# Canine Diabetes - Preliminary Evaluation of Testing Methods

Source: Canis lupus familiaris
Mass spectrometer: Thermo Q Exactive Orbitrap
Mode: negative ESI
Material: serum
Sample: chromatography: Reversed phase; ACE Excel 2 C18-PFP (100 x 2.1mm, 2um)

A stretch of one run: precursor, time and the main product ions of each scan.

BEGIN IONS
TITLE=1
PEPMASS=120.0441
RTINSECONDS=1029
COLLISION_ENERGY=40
50.003 37
50.986 5
52.019 10
64.019 6
65.014 83
65.998 50
66.009 28
67.030 5
77.014 100
80.024 5
92.025 34
93.009 48
93.021 62
120.044 21
END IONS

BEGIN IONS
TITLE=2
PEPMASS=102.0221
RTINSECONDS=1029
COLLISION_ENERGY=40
50.003 70
59.929 12
65.998 25
71.000 12
74.003 100
75.011 30
76.006 56
99.926 21
102.023 75
END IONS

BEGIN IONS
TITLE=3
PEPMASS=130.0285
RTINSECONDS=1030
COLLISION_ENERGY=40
64.006 8
65.014 100
65.998 7
66.009 4
76.006 7
77.014 4
88.007 3
89.014 79
90.009 14
92.084 4
102.022 7
103.017 57
103.030 19
130.029 39
END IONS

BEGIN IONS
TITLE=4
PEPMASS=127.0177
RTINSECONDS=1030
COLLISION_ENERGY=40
74.003 12
99.926 36
100.006 92
122.052 9
127.018 100
END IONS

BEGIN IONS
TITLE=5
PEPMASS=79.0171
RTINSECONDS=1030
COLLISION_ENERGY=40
50.003 7
64.006 100
77.014 25
79.017 29
END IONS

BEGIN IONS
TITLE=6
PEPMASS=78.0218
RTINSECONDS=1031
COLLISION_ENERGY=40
50.003 32
64.006 100
END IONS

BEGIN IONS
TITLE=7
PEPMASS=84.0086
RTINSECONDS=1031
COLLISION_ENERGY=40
82.954 2
83.025 100
83.996 4
84.028 10
END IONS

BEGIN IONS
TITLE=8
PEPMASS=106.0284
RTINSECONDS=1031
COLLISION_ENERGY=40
50.003 9
58.892 8
64.006 43
64.019 19
65.014 72
65.998 100
77.014 12
79.006 9
79.030 87
87.925 11
END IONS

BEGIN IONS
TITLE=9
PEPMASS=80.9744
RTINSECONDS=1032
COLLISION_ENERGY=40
59.891 100
END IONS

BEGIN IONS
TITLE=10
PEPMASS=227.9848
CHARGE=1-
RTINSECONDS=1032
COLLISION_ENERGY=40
53.923 82
78.005 79
82.048 81
92.085 100
152.955 81
END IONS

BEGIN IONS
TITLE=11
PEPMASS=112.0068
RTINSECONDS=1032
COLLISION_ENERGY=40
57.113 4
66.191 4
66.401 4
68.549 4
86.003 25
90.325 4
92.084 5
112.007 100
END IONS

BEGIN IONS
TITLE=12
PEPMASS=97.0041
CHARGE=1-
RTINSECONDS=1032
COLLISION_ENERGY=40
69.009 10
97.004 100
END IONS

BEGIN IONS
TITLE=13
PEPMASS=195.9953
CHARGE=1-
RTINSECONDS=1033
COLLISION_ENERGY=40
54.239 51
71.505 51
73.609 59
82.981 51
92.085 100
92.585 58
END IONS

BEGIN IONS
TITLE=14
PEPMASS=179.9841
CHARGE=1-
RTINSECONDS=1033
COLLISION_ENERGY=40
57.697 98
61.884 100
106.344 99
113.992 94
END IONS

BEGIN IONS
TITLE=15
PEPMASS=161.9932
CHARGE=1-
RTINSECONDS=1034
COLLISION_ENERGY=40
61.273 81
65.903 85
66.765 79
118.992 89
121.524 100
135.658 89
136.513 89
141.620 90
END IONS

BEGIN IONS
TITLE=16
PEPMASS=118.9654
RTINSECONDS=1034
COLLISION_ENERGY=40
64.040 6
65.998 12
72.972 25
74.991 6
77.014 5
82.047 5
90.010 5
91.030 13
92.014 11
118.966 100
END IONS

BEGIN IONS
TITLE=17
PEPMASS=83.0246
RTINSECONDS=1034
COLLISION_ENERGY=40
82.029 4
82.954 23
83.025 100
END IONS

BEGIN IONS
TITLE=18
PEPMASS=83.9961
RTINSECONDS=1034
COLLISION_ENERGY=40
69.974 44
83.996 100
END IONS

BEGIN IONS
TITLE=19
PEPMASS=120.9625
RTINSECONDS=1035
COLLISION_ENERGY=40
65.014 19
65.998 29
66.009 13
68.014 14
71.037 12
74.969 17
82.936 12
92.083 13
93.021 57
120.962 100
END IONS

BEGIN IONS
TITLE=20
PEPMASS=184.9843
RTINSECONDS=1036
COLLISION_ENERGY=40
62.655 6
99.126 7
118.993 100
156.652 7
159.789 7
184.984 43
END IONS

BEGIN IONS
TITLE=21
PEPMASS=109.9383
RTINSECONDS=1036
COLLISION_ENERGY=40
55.782 21
58.029 29
81.363 20
83.025 24
109.938 100
END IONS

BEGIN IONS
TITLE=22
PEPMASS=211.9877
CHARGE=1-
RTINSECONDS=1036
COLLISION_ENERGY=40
92.085 100
144.496 80
END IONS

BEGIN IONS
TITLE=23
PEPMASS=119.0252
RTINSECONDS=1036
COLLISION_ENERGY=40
72.972 100
119.026 23
END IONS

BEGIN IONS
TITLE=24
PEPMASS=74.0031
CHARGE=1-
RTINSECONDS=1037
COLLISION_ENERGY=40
57.993 1
74.003 100
END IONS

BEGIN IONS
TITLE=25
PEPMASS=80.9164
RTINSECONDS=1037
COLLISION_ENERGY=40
66.169 1
80.916 100
END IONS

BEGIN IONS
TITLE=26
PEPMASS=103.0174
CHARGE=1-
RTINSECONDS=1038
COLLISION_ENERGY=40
50.003 41
76.006 53
88.006 9
95.013 7
103.017 100
END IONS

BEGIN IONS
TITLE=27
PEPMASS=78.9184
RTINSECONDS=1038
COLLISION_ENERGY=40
64.006 13
77.014 2
78.919 100
END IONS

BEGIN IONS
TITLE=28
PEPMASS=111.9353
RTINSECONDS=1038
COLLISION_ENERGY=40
65.406 72
77.366 81
92.083 100
107.528 68
END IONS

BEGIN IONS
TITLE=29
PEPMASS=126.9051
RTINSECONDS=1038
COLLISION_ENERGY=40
99.926 14
100.007 37
105.976 8
126.905 100
END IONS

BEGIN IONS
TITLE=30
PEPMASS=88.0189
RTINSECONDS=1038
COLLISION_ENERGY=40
62.003 100
66.064 39
END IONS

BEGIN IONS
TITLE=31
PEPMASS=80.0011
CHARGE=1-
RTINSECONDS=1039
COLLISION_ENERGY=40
64.006 10
71.912 6
80.001 100
END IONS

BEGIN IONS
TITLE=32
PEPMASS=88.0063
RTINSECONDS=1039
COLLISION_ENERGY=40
62.003 3
65.998 1
88.006 100
END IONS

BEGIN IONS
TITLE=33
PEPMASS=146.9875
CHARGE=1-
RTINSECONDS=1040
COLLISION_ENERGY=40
59.023 73
92.084 100
106.091 62
115.954 68
146.987 87
END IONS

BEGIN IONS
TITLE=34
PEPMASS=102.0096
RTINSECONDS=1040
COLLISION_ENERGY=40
54.872 54
56.799 63
97.394 54
99.392 59
99.925 100
END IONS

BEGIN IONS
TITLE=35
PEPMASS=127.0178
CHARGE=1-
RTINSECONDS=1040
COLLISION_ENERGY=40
61.137 93
69.009 88
80.003 87
83.687 100
120.205 97
END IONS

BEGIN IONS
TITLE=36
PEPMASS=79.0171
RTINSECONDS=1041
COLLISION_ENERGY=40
64.006 100
65.618 12
71.575 11
79.017 62
END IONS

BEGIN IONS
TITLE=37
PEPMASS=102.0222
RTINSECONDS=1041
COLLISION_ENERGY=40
52.046 53
68.831 50
74.003 66
84.742 49
91.709 56
99.926 100
END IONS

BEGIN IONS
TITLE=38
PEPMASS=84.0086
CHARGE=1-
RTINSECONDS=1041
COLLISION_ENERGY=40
51.168 100
68.277 87
74.622 87
END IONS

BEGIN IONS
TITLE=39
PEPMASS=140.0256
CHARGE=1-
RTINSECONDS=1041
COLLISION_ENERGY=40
52.324 88
60.566 85
88.912 100
97.654 80
END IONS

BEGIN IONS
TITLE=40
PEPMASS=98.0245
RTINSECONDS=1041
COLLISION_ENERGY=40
67.897 51
72.936 47
77.001 49
92.086 58
98.024 100
END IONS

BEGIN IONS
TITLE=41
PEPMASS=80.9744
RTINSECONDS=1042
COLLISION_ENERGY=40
74.132 100
76.088 96
END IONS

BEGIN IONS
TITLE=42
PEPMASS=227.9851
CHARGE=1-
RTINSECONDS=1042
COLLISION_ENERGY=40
59.978 26
92.083 100
113.992 56
161.993 50
179.984 53
END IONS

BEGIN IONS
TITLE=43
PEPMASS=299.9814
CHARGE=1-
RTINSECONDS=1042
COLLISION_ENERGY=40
62.565 100
80.724 97
84.688 82
241.376 93
END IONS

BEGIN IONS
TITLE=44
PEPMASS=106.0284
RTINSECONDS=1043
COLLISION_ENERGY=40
53.389 56
58.224 54
65.998 100
77.989 57
94.178 63
END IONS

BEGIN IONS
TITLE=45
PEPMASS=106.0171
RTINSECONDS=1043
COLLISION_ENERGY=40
65.989 100
65.998 90
69.765 67
80.299 68
97.448 73
END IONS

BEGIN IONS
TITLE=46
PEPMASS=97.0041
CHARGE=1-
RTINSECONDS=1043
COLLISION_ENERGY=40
53.892 55
69.009 79
97.004 100
END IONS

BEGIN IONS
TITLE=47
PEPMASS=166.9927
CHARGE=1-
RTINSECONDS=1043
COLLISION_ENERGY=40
92.085 29
103.111 22
128.070 20
166.993 100
END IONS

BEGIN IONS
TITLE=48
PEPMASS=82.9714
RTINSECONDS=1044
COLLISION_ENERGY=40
56.704 78
59.767 81
62.649 100
63.984 76
78.352 91
79.147 79
END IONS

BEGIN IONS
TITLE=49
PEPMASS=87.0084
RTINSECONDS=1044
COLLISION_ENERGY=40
51.669 69
53.348 69
80.479 86
87.011 100
END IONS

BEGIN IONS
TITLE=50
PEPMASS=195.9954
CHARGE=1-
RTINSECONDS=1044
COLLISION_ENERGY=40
50.222 47
68.786 51
83.883 54
92.086 100
111.663 50
131.439 51
END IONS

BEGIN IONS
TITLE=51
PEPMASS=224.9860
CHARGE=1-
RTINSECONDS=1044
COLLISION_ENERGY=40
71.967 75
74.958 70
92.083 100
96.854 63
153.190 77
END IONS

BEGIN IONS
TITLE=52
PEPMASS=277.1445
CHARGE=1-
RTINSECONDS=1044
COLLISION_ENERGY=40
76.736 84
81.954 100
84.649 81
202.287 81
209.665 79
END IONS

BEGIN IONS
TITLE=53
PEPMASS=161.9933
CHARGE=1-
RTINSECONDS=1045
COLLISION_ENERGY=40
51.295 46
65.621 49
70.205 45
112.018 47
161.993 100
END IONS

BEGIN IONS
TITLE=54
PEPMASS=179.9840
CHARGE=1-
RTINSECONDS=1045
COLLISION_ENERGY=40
61.625 77
63.095 79
81.840 69
92.082 91
110.662 76
142.223 89
179.984 100
END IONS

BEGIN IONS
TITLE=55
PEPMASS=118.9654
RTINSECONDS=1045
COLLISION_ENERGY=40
72.972 32
80.012 3
118.966 100
END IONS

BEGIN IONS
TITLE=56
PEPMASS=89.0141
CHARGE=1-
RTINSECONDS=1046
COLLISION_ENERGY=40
50.003 1
62.003 15
77.998 1
89.014 100
END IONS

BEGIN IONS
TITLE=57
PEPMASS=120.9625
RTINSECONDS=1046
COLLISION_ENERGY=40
53.015 6
74.969 25
93.020 12
120.962 100
END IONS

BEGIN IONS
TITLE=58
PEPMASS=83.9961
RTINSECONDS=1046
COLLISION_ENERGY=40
72.791 79
83.996 100
END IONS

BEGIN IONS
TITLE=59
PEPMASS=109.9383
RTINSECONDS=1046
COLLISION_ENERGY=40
92.493 8
109.938 100
END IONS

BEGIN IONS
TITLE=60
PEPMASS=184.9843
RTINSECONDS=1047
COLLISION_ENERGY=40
74.937 6
92.084 14
118.993 100
140.861 7
184.984 15
END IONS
